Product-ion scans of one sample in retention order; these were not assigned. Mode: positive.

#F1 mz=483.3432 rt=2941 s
strong (>30%): 465.4637
medium (5-30%): 329.2349 343.2499 411.4590 464.5208 466.4440
weak (<5%): 183.0531 344.2315 393.3943 447.5115 474.9325

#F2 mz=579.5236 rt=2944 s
strong (>30%): 239.1652 240.1541 265.1654 266.1816 322.2675
medium (5-30%): 122.9915 124.0572 135.0075 136.0872 137.0499 138.0786 149.1069 150.9939 152.0157 163.0880 165.0807 166.0662 219.1167 221.2455 237.1606 238.1590 247.2090 248.2466 267.2005 268.2411 281.3196 321.3248 323.3856 324.3894 341.3693 467.4138 475.3945 504.5314 505.5501 522.6273 561.5547

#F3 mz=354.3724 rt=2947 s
strong (>30%): 103.0382 175.0612 336.3525 337.3335
medium (5-30%): 84.0620 267.0599 312.0055 319.3486 338.2770
weak (<5%): 82.0798 85.1224 98.1039 102.1097 121.0179 144.1891 154.0956 164.1039 167.0901 186.0411 211.0828 216.2543 228.2440 233.2393 238.1932 285.0426 295.2226 298.3026 312.7295 318.3321 339.0619

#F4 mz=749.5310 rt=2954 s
strong (>30%): 184.0843 390.2742 391.3658 564.6573 577.6246 691.5730 731.6844
medium (5-30%): 185.1511 186.0704 257.0156 267.2538 359.4354 360.3296 364.4340 483.4027 489.5381 496.5348 508.5562 550.6913 559.8228 563.7524 593.6671 595.4758 608.6845 625.6993 645.7098 649.6414 651.7327 661.6179 669.9409 688.5129 689.6442 690.4534 693.5067 732.6238 733.4301

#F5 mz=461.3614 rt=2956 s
strong (>30%): 85.0611 99.0295 141.0595 155.0627 289.1014 303.1104 307.1878
medium (5-30%): 113.0501 148.9427 321.2407
weak (<5%): 83.0966

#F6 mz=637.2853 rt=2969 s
strong (>30%): 449.1366 581.2377
medium (5-30%): 311.0598 313.1024 369.1456 393.0442 525.2016 619.6021
weak (<5%): 197.0170 254.9207 257.0848 336.9537 469.1869 579.5312

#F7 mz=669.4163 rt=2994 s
strong (>30%): 250.2529 251.2564 499.2392
medium (5-30%): 109.1011 184.0723 238.2523 264.2686 265.2726 268.2636 269.2697 387.1084 443.1771 500.2413 555.3050 634.8909
weak (<5%): 239.2567 282.2810 430.1693 472.4124 492.9601 558.3138 573.7958 599.3820 613.5585

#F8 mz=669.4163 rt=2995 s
strong (>30%): 250.2104 251.2169 488.5151 489.5224 507.5327 611.4937 651.6514
medium (5-30%): 256.3099 264.2221 353.3130 490.5530 506.5900 593.6339 609.4846 633.7531 650.7806 652.5371
weak (<5%): 157.0406 183.9889 186.0132 257.2534 386.6644 407.2660 430.4837 476.6565 477.5445 479.3204 483.7060 522.6309 545.5053 555.6140 557.3619 575.6998 613.5334 623.6034 624.6282

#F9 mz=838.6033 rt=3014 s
strong (>30%): 653.6309
medium (5-30%): 627.6115 651.6062 652.7245
weak (<5%): 780.6509

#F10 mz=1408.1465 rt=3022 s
strong (>30%): 703.7458 704.6362 886.8850 887.7216
medium (5-30%): 705.5862 888.6534
weak (<5%): 685.6694 686.6493 717.6580 718.6913 886.1766

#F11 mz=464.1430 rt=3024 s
strong (>30%): 343.0148 361.0252 431.0872
medium (5-30%): 149.0451 165.1490 171.9510 180.9052 220.9441 261.1924 326.9846 341.0172 342.0170 350.6575 359.0292 360.0297 388.9999 413.9536 414.0078
weak (<5%): 154.0909 453.4622

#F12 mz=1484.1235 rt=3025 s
strong (>30%): 703.5871 704.6343 780.6189 781.6264 963.6788 964.6466
medium (5-30%): 794.6796 795.6494
weak (<5%): 685.7715 717.7711 718.7046 886.7548

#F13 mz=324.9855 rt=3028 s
strong (>30%): 307.2502
medium (5-30%): 123.1051 136.8456 138.0213 155.1099 166.1954 181.2183 199.1615 212.1596 219.2528 223.1604 224.1152 265.2763 267.1802 283.2874 289.2448 306.3047 308.3853
weak (<5%): 121.0356 139.1475 141.1833 152.0769 192.9167 197.2359 206.2390 207.1268 210.0890 234.2616 243.2492 248.0204 253.2926 264.2451 290.3588

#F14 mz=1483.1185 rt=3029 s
strong (>30%): 703.6384 780.5992 963.6439
medium (5-30%): 794.6990
weak (<5%): 685.6978 717.7694 883.8202

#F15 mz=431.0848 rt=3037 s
strong (>30%): 343.0001
medium (5-30%): 320.9102 341.0040 342.0396 360.9826
weak (<5%): 311.3797 318.9255 343.9659 354.3858 358.9541 359.9775 413.3750

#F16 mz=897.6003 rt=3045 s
strong (>30%): 637.5641
medium (5-30%): 282.9315 284.0740 501.1139 529.6265 615.6475 703.6871 712.7499 879.8108
weak (<5%): 321.2611 494.1384 511.3356 549.7581 556.5958 612.0689 613.4141 638.6988 653.5905 683.3207 714.8543 765.6177 799.6848 805.7078 811.6967 836.1973 837.6576 850.9470 878.9911 880.7407 889.3900

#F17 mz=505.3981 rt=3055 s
strong (>30%): 157.8723 158.2074 249.2418 262.2525 263.2563 304.0520 394.6894 409.0722 413.9680 433.3600 438.2978 462.6615
medium (5-30%): 174.0009 199.9887 391.0727 391.1107 494.0479

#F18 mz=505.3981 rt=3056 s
strong (>30%): 433.4673 487.5061 488.4728
medium (5-30%): 248.3056 262.2619 377.4241 432.4686 445.4343 446.8188 447.4603 469.4781 477.4937 486.7455 496.5059
weak (<5%): 97.0773 151.0238 191.1610 219.1612 223.2480 264.3194 282.0704 297.2911 300.1424 323.3563 361.3652 365.6832 387.4588 393.3419 395.1691 403.4766 416.2144 455.4572 459.2854 463.3854 475.7089 489.3809

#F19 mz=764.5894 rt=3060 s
strong (>30%): 706.6118
medium (5-30%): 579.6209 623.6167
weak (<5%): 184.0139 578.6094

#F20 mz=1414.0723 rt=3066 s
strong (>30%): 706.6677 707.5557
medium (5-30%): 708.5237 720.6088 721.6009 890.6375
weak (<5%): 722.6535 889.6357 1354.0123

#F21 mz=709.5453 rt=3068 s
strong (>30%): 184.0382 185.0106
medium (5-30%): 185.9970

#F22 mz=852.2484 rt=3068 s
strong (>30%): 355.1528 357.1683 653.6948 817.1634
medium (5-30%): 267.0706 281.0116 283.0383 342.1906 356.0822 371.1425 373.1982 429.2343 430.1826 431.1866 445.2285 447.2746 503.2119 505.2724 579.1906 651.7874 652.6990 793.7072
weak (<5%): 282.0824 297.2221 341.1792 343.0699 372.2184 446.3135 504.2875 521.2797 578.4998 666.8035 667.6990 815.0605 815.9419 833.8912

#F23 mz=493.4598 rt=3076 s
strong (>30%): 403.4668 421.4420
medium (5-30%): 385.4544 439.4565
weak (<5%): 111.0661 255.2983 281.2432 295.2789 325.3474 419.4686 475.4919

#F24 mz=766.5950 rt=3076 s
strong (>30%): 184.0732
medium (5-30%): 146.9816 185.0768 561.4872 583.4692
weak (<5%): 124.9995 186.0776 625.5116 668.4572 707.4633

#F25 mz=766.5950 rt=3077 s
strong (>30%): 625.6055 707.5501 708.6162
medium (5-30%): 184.0017 583.5394
weak (<5%): 185.0615 623.6339 624.5696 668.6627 748.7952

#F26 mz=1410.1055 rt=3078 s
strong (>30%): 703.6588 706.6021 707.6052 889.6637 890.6605
medium (5-30%): 704.6477 720.6094
weak (<5%): 685.6229 702.6887 717.7457 721.6823 886.7047

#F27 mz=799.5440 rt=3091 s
strong (>30%): 459.3363 461.3142
medium (5-30%): 487.3633 781.6597
weak (<5%): 339.3143 341.3422 433.3046 443.3502

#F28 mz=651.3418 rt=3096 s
strong (>30%): 295.2368 321.9919 634.3590
medium (5-30%): 277.2851 341.3016 632.5537 633.7133
weak (<5%): 371.1440

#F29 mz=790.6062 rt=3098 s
strong (>30%): 605.6466 649.5983 732.6463
medium (5-30%): 183.9952 591.6416 603.6404 604.6824 731.5948
weak (<5%): 692.6603 730.7014 772.7068

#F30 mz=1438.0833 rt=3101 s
strong (>30%): 706.6207 732.6188
medium (5-30%): 720.6301 746.6550 889.5795 915.7318 1379.0945

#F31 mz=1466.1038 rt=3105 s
strong (>30%): 732.6637 733.6230
medium (5-30%): 734.5934 746.6302 747.6475 916.7035
weak (<5%): 748.6630 915.6565 917.7310 1406.0665 1407.0906

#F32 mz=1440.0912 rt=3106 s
strong (>30%): 706.6906 707.6430 732.6793 733.6372
medium (5-30%): 708.6074 720.6534 721.6554 734.6169 746.6599 747.6553 890.6948 916.7357 1380.1006
weak (<5%): 748.6716 889.6509 915.7159 1381.0942

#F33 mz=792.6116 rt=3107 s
strong (>30%): 184.0731 609.4844
medium (5-30%): 146.9816 185.0766 587.5031 651.5247 733.4768
weak (<5%): 186.0776 694.4711

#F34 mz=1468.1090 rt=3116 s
strong (>30%): 184.0730
medium (5-30%): 185.0766 186.0778
weak (<5%): 123.0708 124.0420 124.9997 158.0068 293.7078 313.1952 390.9675 427.2769 432.9960 522.7240 578.8431 665.6354 757.1236 849.9035 981.2112 995.3233 1264.2179 1314.6647 1380.2860 1456.0499

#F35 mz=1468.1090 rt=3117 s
strong (>30%): 732.6537 733.6586 734.6121 735.6190
medium (5-30%): 736.5782 747.6549 748.6445 749.6336
weak (<5%): 746.5679 916.7649 917.6649 918.6688 919.7291 1408.0974 1409.1974

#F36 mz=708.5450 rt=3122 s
strong (>30%): 184.0733
medium (5-30%): 124.9997 185.0768 186.0775

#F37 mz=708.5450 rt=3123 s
strong (>30%): 183.9604 184.9574
medium (5-30%): 185.9751
weak (<5%): 689.6589

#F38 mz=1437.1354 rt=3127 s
strong (>30%): 705.6316 732.5747 915.6508
medium (5-30%): 746.5950 915.0319
weak (<5%): 704.7522 719.6915 888.6383 916.6068

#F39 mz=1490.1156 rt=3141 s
strong (>30%): 732.5890 758.5725
medium (5-30%): 746.5919 772.6305 1431.0006
weak (<5%): 915.6729 941.7047

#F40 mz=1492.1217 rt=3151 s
strong (>30%): 732.6616 733.6649 758.6637 759.6730
medium (5-30%): 734.7368 746.7369 747.6841 760.6558 772.6913 773.7286 916.7937 942.8474 1432.2449
weak (<5%): 748.8203 774.6779 915.8254 941.8019 943.8501 1433.1194

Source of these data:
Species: Homo sapiens
MS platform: LTQ Orbitrap Velos
Treatment: mock infection
Material: Calu-3 2B4 cells
Method: lipidomics, positive mode
Time: 3 hours
Study: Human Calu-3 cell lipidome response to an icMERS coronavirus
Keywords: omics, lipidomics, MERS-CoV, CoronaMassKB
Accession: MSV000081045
